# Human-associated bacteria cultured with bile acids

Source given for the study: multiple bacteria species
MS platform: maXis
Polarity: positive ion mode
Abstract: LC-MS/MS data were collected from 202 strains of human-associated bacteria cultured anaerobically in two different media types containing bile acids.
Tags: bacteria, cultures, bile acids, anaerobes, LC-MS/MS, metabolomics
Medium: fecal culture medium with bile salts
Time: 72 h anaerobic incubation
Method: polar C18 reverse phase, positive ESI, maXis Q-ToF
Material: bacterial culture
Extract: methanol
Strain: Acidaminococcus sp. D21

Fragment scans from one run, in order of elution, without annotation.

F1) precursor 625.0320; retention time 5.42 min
strong (>30%): 622.0286
medium (5-30%): 477.9887 540.0052 623.0323
weak (<5%): 558.0166

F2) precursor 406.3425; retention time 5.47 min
strong (>30%): 333.3270 360.3360 406.3418
medium (5-30%): 81.0512 84.0836 84.9605 97.0628 97.1027 110.0699 124.9707 144.0799 196.0524 227.0673 242.9267 254.2027 269.2948 280.2987 282.9335 325.7778 333.8936 334.3279 342.1102 361.3423 362.3508 376.0397 383.1609 392.8741 403.0764

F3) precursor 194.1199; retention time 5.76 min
strong (>30%): 107.0494 135.0439
medium (5-30%): 84.9598 87.0426 89.0400 97.9364 121.0295 128.9544 135.0878 136.0465 136.9299 184.0015 188.9206 194.1213
weak (<5%): 113.9679 145.9433

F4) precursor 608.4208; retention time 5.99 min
strong (>30%): 357.2794
medium (5-30%): 358.2817 431.2479 449.2558 450.2589 467.2668

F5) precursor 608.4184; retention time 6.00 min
strong (>30%): 357.2794
medium (5-30%): 215.1820 339.2636 358.2810 394.2588 412.2741 431.2475 449.2567 450.2643 467.2688
weak (<5%): 147.1179 195.1393 243.2126 468.2758

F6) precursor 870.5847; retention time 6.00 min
strong (>30%): 337.2745 478.2931
medium (5-30%): 306.2811 338.2800 417.2369 460.2813 461.2888 475.2406 479.2941 480.2982
weak (<5%): 339.2848 411.2075 437.2722 473.2403

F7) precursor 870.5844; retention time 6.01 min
strong (>30%): 337.2742 478.2927 479.2983
medium (5-30%): 263.2426 306.2774 338.2753 357.2757 460.2813 461.2863 474.2420 475.2453 480.2943
weak (<5%): 155.0103 417.2440 475.8025 839.5044

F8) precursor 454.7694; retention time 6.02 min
strong (>30%): 357.2815 415.2830 416.2851
medium (5-30%): 81.0739 175.1481 195.1368 215.1819 229.1929 301.2239 358.2834 359.2902 417.2899 431.2466 433.2956 449.2565
weak (<5%): 229.1409 261.1099 261.1877 396.2217 413.2339

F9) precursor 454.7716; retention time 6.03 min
strong (>30%): 357.2828 415.2825
medium (5-30%): 215.1736 255.2115 358.2868 416.2826 431.2458 433.2891
weak (<5%): 119.0606 186.1403 192.9561 202.1046 261.1955 339.2779 351.1257 354.1127 388.9622 449.2619

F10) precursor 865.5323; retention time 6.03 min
strong (>30%): 337.2761 473.2425 474.2455 475.7869 478.2941
medium (5-30%): 155.0176 280.1529 338.2776 357.2783 415.2719 436.2627 437.2560 438.2660 460.2766 461.2081 461.2323 474.0609 475.2386 476.3056 476.7081 481.2251 494.7632 520.3419 627.9049 658.8975 731.3256 824.5646 827.5500

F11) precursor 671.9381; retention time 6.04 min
strong (>30%): 475.7926 476.2980
medium (5-30%): 84.0465 114.9902 193.1096 216.0724 277.1447 280.1479 280.3242 287.1369 289.1554 339.2653 340.2809 357.2777 358.2816 414.2398 434.2938 449.2592 449.2932 466.7803 476.8000 477.7831 502.3342 520.3380 537.5717 539.7608 584.3450 643.2038

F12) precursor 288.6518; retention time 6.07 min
strong (>30%): 86.0979 95.0886 104.1099 184.0737 237.9913 240.1008 256.0049
medium (5-30%): 81.0700 91.0503 102.0933 109.0977 125.0028 133.9660 152.9979 163.9880 166.0615 181.0197 183.9205 185.0906 193.0113 214.9417 235.0389 240.0030 241.1059 252.0650 252.9559 257.0150 270.9653

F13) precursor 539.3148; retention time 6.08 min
strong (>30%): 104.1077 483.2474
medium (5-30%): 86.0977 146.9816 240.0954 337.2808 484.2510
weak (<5%): 105.1103 449.2635

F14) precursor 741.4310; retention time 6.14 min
strong (>30%): 741.4294
medium (5-30%): 669.3667
weak (<5%): 184.0771 200.9837 237.1158 276.9427 337.2026 353.1790 376.9042 381.2614 413.1911 515.1451 525.8422 529.5920 542.1111 542.2766 547.1253 563.3658 580.3185 591.8949 607.0462 625.2803 625.3926 668.3658 685.1172 697.4282 737.4902 739.4970

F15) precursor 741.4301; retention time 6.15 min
strong (>30%): 741.4342
medium (5-30%): 401.2921
weak (<5%): 80.9490 140.0769 142.9508 175.0728 178.0578 184.8791 195.8958 239.1405 277.9837 426.9125 450.1982 455.2147 457.0302 483.2447 488.2130 509.2805 513.2598 519.3300 576.8524 602.0244 633.0773 657.0943 664.0572 670.6479 677.3417 721.1592

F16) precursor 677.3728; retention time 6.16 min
strong (>30%): 677.3666
medium (5-30%): 104.1110 115.9614 129.1039 184.0703 205.0155 277.0131 299.7951 301.1698 316.9764 379.0153 394.3123 410.4487 430.2124 437.0206 453.7084 506.1763 507.3313 510.2156 513.8450 516.3331 536.1627 544.3461 550.2677 555.4031 609.3481 612.6112 656.0193

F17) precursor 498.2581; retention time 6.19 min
strong (>30%): 184.0732
medium (5-30%): 86.0967 124.9995 185.0764 437.2079
weak (<5%): 498.2526

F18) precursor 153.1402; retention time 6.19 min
strong (>30%): 153.1381
medium (5-30%): 80.0479 96.0799 102.9704 111.0977 118.9199 127.0888 138.1111
weak (<5%): 113.9318 136.9294

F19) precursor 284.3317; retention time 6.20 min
strong (>30%): 284.3299
medium (5-30%): 84.9596 93.0734 113.0585 136.9277 154.9444 158.9976 169.0991 172.9563 184.0719 196.2049 197.9306 217.0645 236.9743 239.9959 240.9700 252.2618 253.9829 281.0763 282.2769
weak (<5%): 95.0484 207.8810 210.9628 221.1348 233.9677 240.1108 251.0538 281.9235

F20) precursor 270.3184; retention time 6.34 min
strong (>30%): 186.2218 270.3160
medium (5-30%): 100.1167 102.9374 137.0449 163.1199 167.0359 176.9238 186.1199 187.2293 258.9072
weak (<5%): 127.0861 150.9647 156.8952 164.0050 169.1234 184.2101 186.1526 208.9290 216.9930 230.9402 240.0270 253.1930 255.1167 255.2184 260.1169

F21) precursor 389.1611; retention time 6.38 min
strong (>30%): 247.0453 287.0532
medium (5-30%): 107.0485 133.0650 134.9936 149.0201 175.0590 185.0791 191.0655 208.9774 211.0245 213.1627 229.0326 248.0504 253.0647 255.0711 269.0428 271.0253 272.0390 289.0663 290.0611 297.2805 303.0540 305.0671 306.0696 307.0501 323.0766 345.1100

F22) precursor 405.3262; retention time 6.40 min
strong (>30%): 405.3243
weak (<5%): 95.0868 118.9718 121.1002 128.0704 145.0659 159.1161 168.9589 179.1394 182.0860 195.0928 196.0988 223.0875 247.0075 250.1720 251.1573 258.9983 268.3062 294.1811 323.3211 334.3311 345.3295 346.2041 361.3427 369.2063 371.8249 393.7973 403.2104

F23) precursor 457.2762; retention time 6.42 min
strong (>30%): 457.2751
medium (5-30%): 96.0807 149.0999 156.0447 162.9149 173.0221 181.1224 193.0835 226.9735 240.0991 248.1746 264.2669 270.9124 301.0007 308.8635 312.1719 313.0603 353.9711 360.9915 366.0876 366.2306 372.3300 394.2946 414.0560 414.9984 440.3046 454.9742 455.3699

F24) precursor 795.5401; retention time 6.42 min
strong (>30%): 538.5202 795.5378
medium (5-30%): 97.0630 104.1076 118.0548 268.2703 312.2945 330.8277 331.1465 337.2713 411.2098 432.6944 435.0119 484.1274 486.0873 501.9250 516.2399 520.5088 522.5109 536.4962 537.1757 539.5192 542.6813 577.8549 583.3014 693.4321 756.9555 762.5148

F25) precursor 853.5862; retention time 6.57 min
strong (>30%): 853.5881
medium (5-30%): 90.9775 159.0991 167.9776 184.0769 186.0753 204.0802 240.9433 264.2816 269.1103 269.9767 272.2451 302.3086 311.0121 420.1471 459.1793 488.2773 518.4861 631.1615
weak (<5%): 80.9490 157.9840 251.0107 289.0759 379.3073 415.2271 478.2546 668.5909 848.8657

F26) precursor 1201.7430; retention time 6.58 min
strong (>30%): 162.0760 324.1259 536.5002 537.5075 648.2335 1201.7446
medium (5-30%): 184.0694 249.0178 264.2679 272.2594 360.3272 486.1782 506.4857 509.2507 518.4959 519.4910 520.4996 537.4647 538.5109 539.5125 555.5176 631.1894 649.2366 698.5605 860.6096 861.5822 1022.6668 1039.6914

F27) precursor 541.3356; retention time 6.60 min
strong (>30%): 541.3340
medium (5-30%): 106.0731 121.0347 130.0656 157.9186 173.0633 177.1126 184.0676 184.8909 189.9389 218.8719 250.1200 259.0827 266.1144 278.9849 310.9688 312.2869 343.2101 355.1662 378.3028 382.2375 386.3804 395.2589 430.1052 465.3669 484.2528 539.2966 539.3302

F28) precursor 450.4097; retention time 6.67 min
strong (>30%): 438.3358 450.4116
medium (5-30%): 95.0928 103.0162 103.0535 117.9778 142.0896 144.0786 168.0798 196.0730 202.0825 213.9953 214.0917 216.8955 216.9224 237.1091 237.1515 282.2798 306.9484 311.2543 376.3060 378.3115 380.3315 382.3528 392.3322 394.3448 409.3616 447.3828

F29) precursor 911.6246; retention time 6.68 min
strong (>30%): 911.6291
medium (5-30%): 115.9664 184.8878 186.0787 267.1275 305.9852 306.9798 330.9483 357.9147 380.4388 446.7293 457.2131 484.8365 532.5029 539.3196 551.1942 557.7143 572.8592 580.8646 589.0298 624.1016 636.2488 636.6914 637.0116 639.2540 732.6194 806.4949
weak (<5%): 470.1364

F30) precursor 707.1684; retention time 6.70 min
strong (>30%): 184.0740 707.1696
medium (5-30%): 98.9838 125.0004 185.0803 189.0260 205.2035 210.2278 312.9729 424.3798 494.7831 519.4067 538.5111 703.5567 704.5894
weak (<5%): 86.0938 172.1314 173.1138 211.1291 223.0632 287.0079 299.0583 306.2062 312.2971 328.2542 356.0739 395.3520 705.3901

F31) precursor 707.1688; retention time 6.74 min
strong (>30%): 707.1675
medium (5-30%): 184.0751 361.0258 538.5233
weak (<5%): 87.0585 142.1586 162.9100 185.0736 198.1201 207.0330 223.0716 266.9729 268.9981 287.0078 299.0621 301.0648 332.0589 341.0193 355.0739 357.0717 359.0348 362.0211 372.0990 425.3880 455.3413 539.5182 546.8993 702.6924

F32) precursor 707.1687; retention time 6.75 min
strong (>30%): 707.1686
medium (5-30%): 184.0755
weak (<5%): 104.1087 174.0082 184.8984 185.0680 225.0585 235.1360 285.0077 300.0671 301.0626 312.0465 312.2858 355.0709 357.0687 359.0267 360.0309 431.0835 442.3480 487.4380 511.3105 538.5244 539.5236 545.2422 563.0692 606.5519 622.9588 704.5450

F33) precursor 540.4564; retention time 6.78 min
strong (>30%): 264.2715 540.4546
medium (5-30%): 80.9452 105.0707 158.9639 180.1736 184.0792 184.8885 213.0824 223.1145 225.0449 252.2698 256.2648 265.2706 268.9116 280.2667 282.2802 314.1619 321.2999 345.2254 370.2730 426.7314 478.3893 483.2635 503.5027 520.5150 538.4484 538.5436

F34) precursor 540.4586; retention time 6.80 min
strong (>30%): 540.4551
medium (5-30%): 105.0636 106.0745 147.1166 164.1509 176.0818 200.9501 213.2438 227.2020 242.8749 256.2650 258.2431 264.2736 272.1682 282.2851 297.3102 306.0168 344.1426 357.0550 362.7624 373.2076 383.2858 433.2948 460.2209 470.3824 509.2441 537.5762 538.4961

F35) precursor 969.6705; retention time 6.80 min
strong (>30%): 969.6733
medium (5-30%): 158.9680 186.9400 237.1776 250.9407 269.9793 300.8939 344.2191 366.2011 404.7494 427.0949 493.0101 519.3207 523.1762 537.1818 563.8680 575.4261 597.0698 601.5085 608.2551 654.6556 656.5757 670.2726 802.1250 844.5164 880.6474 911.5697 948.6676

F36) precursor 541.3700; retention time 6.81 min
strong (>30%): 541.3717
medium (5-30%): 264.2723 265.2732 316.2895 469.3143
weak (<5%): 81.0539 86.0976 96.0929 105.0679 159.0366 173.0089 182.8941 191.1754 202.9969 209.0890 242.1045 256.2640 259.2122 324.2000 397.2669 397.3447 413.3192 418.3639 441.2267 483.2401 496.3964 524.5067 539.3293

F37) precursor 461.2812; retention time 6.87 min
strong (>30%): 207.0315 223.0632 225.0438 299.0650
medium (5-30%): 90.9776 120.0851 135.1213 182.8906 184.8916 224.0682 226.0422 227.0468 233.0409 258.0327 264.2720 265.0197 265.1146 267.0005 281.0475 283.0271 285.0142 286.0100 300.0610 335.8080 458.4655 459.3649 459.4655 461.2760

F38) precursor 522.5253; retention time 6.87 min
strong (>30%): 184.0714 504.5134 519.5219 522.5253
medium (5-30%): 83.0586 104.1055 125.0005 127.1471 161.1412 240.2685 264.2661 279.2759 282.2799 288.2838 294.2758 300.2915 319.1938 343.1913 474.5106 505.5211 520.5294
weak (<5%): 179.1102 191.0645 309.3260 425.2354 447.2387 456.2424 508.3571

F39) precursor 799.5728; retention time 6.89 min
strong (>30%): 184.0745 355.2618 356.2668 538.5197
medium (5-30%): 101.0592 104.1079 135.1236 161.1315 193.1219 222.1873 245.1536 247.1633 256.1767 291.1342 340.8582 373.2767 426.9125 441.2978 499.2670 539.5236 574.5596 661.6143 727.5245 746.5226 781.5956 781.7216
weak (<5%): 373.2392 455.9504

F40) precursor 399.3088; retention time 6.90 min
strong (>30%): 399.3087
medium (5-30%): 298.2740
weak (<5%): 97.0992 98.0993 118.9787 135.9988 142.9992 146.0308 151.0223 157.9909 178.0524 178.9834 184.8904 191.8651 199.0126 216.1134 229.1977 242.2835 247.2343 260.1736 264.2744 277.1762 299.2830 329.9712 342.2655 357.1423 397.2202 397.3026

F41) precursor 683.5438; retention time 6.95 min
strong (>30%): 353.2681 354.2691
medium (5-30%): 81.0709 86.1024 158.9626 184.0682 207.1039 234.9013 237.1441 255.1201 264.2297 283.2807 291.2744 300.2276 325.2080 337.1579 350.7575 355.2670 373.8589 378.3172 402.3501 413.3604 523.3293 535.3311 681.3424 681.4028 681.4845 681.5672
